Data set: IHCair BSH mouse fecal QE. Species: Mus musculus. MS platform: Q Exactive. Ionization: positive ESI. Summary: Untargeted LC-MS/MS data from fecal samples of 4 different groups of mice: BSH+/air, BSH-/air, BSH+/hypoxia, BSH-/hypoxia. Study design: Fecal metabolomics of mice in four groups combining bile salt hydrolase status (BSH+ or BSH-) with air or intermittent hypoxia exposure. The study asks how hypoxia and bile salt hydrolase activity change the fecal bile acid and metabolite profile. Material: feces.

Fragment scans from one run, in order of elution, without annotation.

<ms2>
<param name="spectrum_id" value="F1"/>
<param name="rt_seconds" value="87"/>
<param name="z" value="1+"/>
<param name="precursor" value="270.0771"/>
<mz_array>86.0968 110.0717 133.0318 136.0373 139.1234 173.0244 183.1485 199.1079 206.0791 207.0868 211.1445 242.1495 255.0538 270.0773</mz_array>
<intensity_array>335 228 239 262 306 1654 205 515 10000 333 891 851 255 9175</intensity_array>
</ms2>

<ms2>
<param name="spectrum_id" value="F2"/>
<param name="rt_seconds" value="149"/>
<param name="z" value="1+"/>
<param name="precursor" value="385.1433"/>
<mz_array>124.0759 180.1021 303.1706</mz_array>
<intensity_array>1322 10000 2637</intensity_array>
</ms2>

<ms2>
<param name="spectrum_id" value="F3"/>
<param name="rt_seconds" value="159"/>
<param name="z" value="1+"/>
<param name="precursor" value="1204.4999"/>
<mz_array>126.0221 208.0639 227.1429 235.1492 253.1600 317.2272 335.2375 353.2472 378.1735 460.2523 478.2631 496.2747 514.2836 531.3118</mz_array>
<intensity_array>1401 1752 511 417 992 1837 7358 1134 643 6230 10000 1649 4067 3154</intensity_array>
</ms2>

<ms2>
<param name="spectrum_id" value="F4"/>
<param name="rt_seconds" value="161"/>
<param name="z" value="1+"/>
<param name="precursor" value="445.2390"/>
<mz_array>116.0709 137.0598 179.0707 232.0975 249.1607 250.1441 267.1707 290.1031 302.1028 320.1130 321.1213 322.1280 427.2831 445.2387</mz_array>
<intensity_array>419 3572 1204 1011 446 10000 7324 1401 514 3696 398 419 457 3030</intensity_array>
</ms2>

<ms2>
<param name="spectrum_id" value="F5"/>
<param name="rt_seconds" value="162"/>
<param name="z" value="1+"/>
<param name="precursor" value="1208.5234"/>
<mz_array>126.0222 199.1482 208.0637 209.1326 213.1644 227.1433 227.1781 319.2424 337.2529 462.2677 480.2783 498.2891 516.2990 533.3248</mz_array>
<intensity_array>1515 362 635 910 362 813 332 1865 4028 10000 2517 1696 593 356</intensity_array>
</ms2>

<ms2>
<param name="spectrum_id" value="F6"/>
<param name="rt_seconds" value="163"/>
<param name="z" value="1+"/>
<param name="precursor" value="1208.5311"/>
<mz_array>126.0221 199.1485 208.0641 209.1327 213.1640 227.1436 241.1953 319.2425 337.2531 462.2680 480.2787 498.2892 516.2999 533.3268</mz_array>
<intensity_array>1575 354 670 946 329 863 318 1986 4192 10000 2615 1509 552 398</intensity_array>
</ms2>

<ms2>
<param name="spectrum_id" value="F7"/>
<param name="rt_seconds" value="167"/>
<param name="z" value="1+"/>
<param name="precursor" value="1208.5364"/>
<mz_array>126.0220 159.1172 208.0641 209.1327 213.1629 227.1437 227.1791 319.2421 337.2528 462.2679 480.2784 498.2887 516.2988 533.3213</mz_array>
<intensity_array>1489 351 568 847 381 697 367 1642 3813 10000 2705 1625 576 409</intensity_array>
</ms2>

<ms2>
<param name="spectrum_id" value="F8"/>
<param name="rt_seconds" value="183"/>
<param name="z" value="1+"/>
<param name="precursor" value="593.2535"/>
<mz_array>126.0221 157.1014 159.1171 208.0639 211.1487 213.1249 317.2272 335.2376 343.1662 344.1732 353.2481 460.2522 478.2630 496.2738</mz_array>
<intensity_array>2311 397 432 339 405 394 1019 2744 754 1385 3291 1943 10000 4382</intensity_array>
</ms2>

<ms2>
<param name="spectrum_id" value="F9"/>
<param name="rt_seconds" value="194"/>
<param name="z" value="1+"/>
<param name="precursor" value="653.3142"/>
<mz_array>97.1011 126.0221 145.1014 159.1173 250.1111 251.1796 279.2110 377.2848 395.2954 502.2987 520.3094 538.3197 556.3299 573.3567</mz_array>
<intensity_array>493 2065 346 361 1769 342 866 1205 998 4106 10000 668 1257 389</intensity_array>
</ms2>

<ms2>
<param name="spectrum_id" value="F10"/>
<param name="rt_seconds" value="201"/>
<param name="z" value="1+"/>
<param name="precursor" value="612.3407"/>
<mz_array>116.0708 180.1021 183.1494 202.1228 211.1444 230.1179 287.1393 326.2082 356.1975 384.1923 451.2703 461.2932 469.2815 497.2740</mz_array>
<intensity_array>624 571 10000 5649 1781 7148 5195 587 932 2391 475 549 3230 1097</intensity_array>
</ms2>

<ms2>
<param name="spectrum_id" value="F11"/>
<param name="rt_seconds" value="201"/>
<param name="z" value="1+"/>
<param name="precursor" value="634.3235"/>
<mz_array>251.1377 265.1960 281.1273 327.1313 348.1890 375.2697 423.2017 424.1849 491.2634 500.2836 518.2964 519.2545 537.2688 634.3220</mz_array>
<intensity_array>105 120 154 227 94 151 145 1144 1912 183 164 93 1381 10000</intensity_array>
</ms2>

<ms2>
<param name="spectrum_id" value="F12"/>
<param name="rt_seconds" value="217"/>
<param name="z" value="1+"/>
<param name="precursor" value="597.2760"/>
<mz_array>126.0221 138.0526 175.1484 188.0686 201.1640 208.0637 235.1056 339.2685 357.1602 403.1665 464.2837 482.2928 500.2204 597.2717</mz_array>
<intensity_array>1852 530 427 389 649 511 431 1044 931 814 8027 994 1993 10000</intensity_array>
</ms2>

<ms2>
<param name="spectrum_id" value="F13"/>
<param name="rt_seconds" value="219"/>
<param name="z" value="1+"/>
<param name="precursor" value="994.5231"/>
<mz_array>213.1638 241.1954 245.1535 313.2167 319.2428 337.2527 355.2635 373.2741 391.2837 408.3114 426.3216</mz_array>
<intensity_array>349 211 224 290 297 472 10000 7847 321 1169 294</intensity_array>
</ms2>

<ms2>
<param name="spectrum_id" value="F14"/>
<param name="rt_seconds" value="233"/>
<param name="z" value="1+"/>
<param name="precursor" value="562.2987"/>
<mz_array>75.0258 92.0530 174.0948 209.1329 319.2430 337.2529 365.2848 383.2946 411.2898 428.2987 429.3005 446.3092 464.3224 482.3481</mz_array>
<intensity_array>2357 514 484 416 655 1169 839 978 1478 3733 10000 976 392 6172</intensity_array>
</ms2>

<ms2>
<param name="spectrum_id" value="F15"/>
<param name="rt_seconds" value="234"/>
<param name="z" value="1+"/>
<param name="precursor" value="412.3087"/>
<mz_array>147.1169 159.1169 161.1330 171.1172 199.1485 213.1277 213.1639 231.1378 279.2351 281.2269 305.2262 323.2373 341.2481 359.2587</mz_array>
<intensity_array>346 438 289 333 323 483 554 279 547 558 365 1168 10000 3267</intensity_array>
</ms2>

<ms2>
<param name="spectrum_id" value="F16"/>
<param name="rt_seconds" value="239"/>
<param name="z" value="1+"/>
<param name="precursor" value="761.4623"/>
<mz_array>187.8522 337.1778 355.1885 411.2505 429.2621 685.1750</mz_array>
<intensity_array>261 6069 10000 235 1783 239</intensity_array>
</ms2>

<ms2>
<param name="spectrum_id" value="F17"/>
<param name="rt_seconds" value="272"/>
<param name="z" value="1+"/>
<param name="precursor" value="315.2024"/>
<mz_array>95.0855 107.0857 167.0858 195.1166 209.1323 213.1279 241.1958 251.1796 253.1956 259.1331 269.1906 270.1487 287.2009 297.1854</mz_array>
<intensity_array>300 290 10000 281 253 984 294 977 574 399 1848 337 289 399</intensity_array>
</ms2>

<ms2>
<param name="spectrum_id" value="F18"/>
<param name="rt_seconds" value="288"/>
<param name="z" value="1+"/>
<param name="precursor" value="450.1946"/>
<mz_array>107.0858 126.0222 181.1015 197.0967 209.0964 211.1118 227.1071 255.1020 255.1743 279.1741 307.1689 325.1812 397.3109 415.3217</mz_array>
<intensity_array>505 4387 1429 1100 10000 1096 2086 2715 739 2166 858 854 2020 3252</intensity_array>
</ms2>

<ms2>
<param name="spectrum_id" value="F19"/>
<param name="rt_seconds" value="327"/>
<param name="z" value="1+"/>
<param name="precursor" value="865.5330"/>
<mz_array>80.9482 142.9385 415.2820 437.2646 472.2066 473.2419 473.3171</mz_array>
<intensity_array>9800 414 311 4446 216 10000 332</intensity_array>
</ms2>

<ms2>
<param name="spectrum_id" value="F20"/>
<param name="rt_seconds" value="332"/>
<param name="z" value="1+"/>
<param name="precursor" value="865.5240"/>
<mz_array>80.9481 82.9451 413.2674 415.2803 435.2485 436.2519 437.2641 473.2394 473.3225 474.2451 475.2392</mz_array>
<intensity_array>9028 2365 358 426 1304 327 4656 10000 1809 381 1533</intensity_array>
</ms2>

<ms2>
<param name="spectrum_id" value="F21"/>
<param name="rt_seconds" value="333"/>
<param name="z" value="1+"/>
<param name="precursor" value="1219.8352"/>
<mz_array>417.2391 435.2485 436.2513 437.2634 707.9470 827.5372 829.5436 832.1904 1191.3429</mz_array>
<intensity_array>348 10000 1914 4658 237 569 268 205 220</intensity_array>
</ms2>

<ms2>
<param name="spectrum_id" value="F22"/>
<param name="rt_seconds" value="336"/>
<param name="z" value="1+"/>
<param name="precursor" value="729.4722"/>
<mz_array>321.1830 339.1934 339.2513 413.2667</mz_array>
<intensity_array>3657 2433 465 10000</intensity_array>
</ms2>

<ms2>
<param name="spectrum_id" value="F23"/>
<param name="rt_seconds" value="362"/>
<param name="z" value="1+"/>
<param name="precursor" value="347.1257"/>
<mz_array>80.9481 90.9771 124.9789 137.8838 161.0589 240.8069 315.0549 347.1259</mz_array>
<intensity_array>1200 486 409 433 399 378 470 10000</intensity_array>
</ms2>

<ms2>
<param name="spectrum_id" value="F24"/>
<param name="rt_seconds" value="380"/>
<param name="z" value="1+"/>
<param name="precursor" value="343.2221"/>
<mz_array>105.0337 163.0756 231.0972 343.2225</mz_array>
<intensity_array>5972 8638 355 10000</intensity_array>
</ms2>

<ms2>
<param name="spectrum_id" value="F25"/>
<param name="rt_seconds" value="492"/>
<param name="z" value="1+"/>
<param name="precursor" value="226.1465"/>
<mz_array>114.9565 115.9644 116.9723 117.9799 132.9673 140.9959 143.9591 161.9698 167.0689 183.0912 184.0957 185.0825 211.1233 226.1465</mz_array>
<intensity_array>1180 439 375 815 247 429 864 1313 271 509 375 269 8750 10000</intensity_array>
</ms2>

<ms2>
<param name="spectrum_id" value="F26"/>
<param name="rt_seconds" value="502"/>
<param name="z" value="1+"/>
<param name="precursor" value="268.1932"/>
<mz_array>90.9768 158.9644 166.0650 167.0689 183.0926 184.0981 211.1233 253.1704 268.1929</mz_array>
<intensity_array>2218 597 212 252 490 1514 10000 1580 6577</intensity_array>
</ms2>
